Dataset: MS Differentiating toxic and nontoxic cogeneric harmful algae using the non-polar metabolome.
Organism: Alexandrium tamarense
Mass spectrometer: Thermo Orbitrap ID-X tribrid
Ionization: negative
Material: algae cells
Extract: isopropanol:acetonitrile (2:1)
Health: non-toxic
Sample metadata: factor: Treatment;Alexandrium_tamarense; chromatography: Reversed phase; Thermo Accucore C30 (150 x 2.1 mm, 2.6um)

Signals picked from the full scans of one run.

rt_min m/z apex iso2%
2.74 403.307 1.4e6 -
2.74 876.585 7.4e5 -
2.74 785.452 7.1e5 -
2.74 1742.000 6.3e5 68
2.75 801.436 5.1e6 34
2.75 407.296 2.5e6 -
2.75 699.423 2.1e6 9
2.75 885.483 1.4e6 16
2.75 978.552 9.0e5 -
2.76 828.454 1.2e6 15
2.77 1173.762 8.5e5 32
2.77 787.465 6.6e5 22
2.78 811.464 3.9e8 -
2.78 1577.930 1.2e7 63
2.78 814.472 1.1e7 2
2.78 1001.549 7.2e6 19
2.78 925.442 3.6e6 23
2.79 765.459 1.2e6 -
2.79 1768.016 5.5e5 77
2.81 879.452 7.3e6 14
2.81 735.436 6.6e5 -
2.81 737.464 5.5e5 -
2.82 657.412 1.7e6 -
2.82 977.549 1.4e6 -
2.82 961.605 7.8e5 30
2.82 860.590 7.8e5 22
2.82 715.418 5.9e5 -
2.83 801.481 4.2e6 10
2.83 862.548 1.7e6 16
2.86 1727.043 6.4e5 -
2.87 813.480 3.8e8 15
2.87 1003.564 8.2e7 21
2.87 1581.962 1.0e7 54
2.87 1772.047 4.1e6 66
2.87 767.475 8.6e5 -
2.87 1962.131 6.0e5 85
2.88 927.458 4.3e6 17
2.88 803.452 3.1e6 33
2.88 830.470 1.2e6 -
2.88 1536.960 5.6e5 -
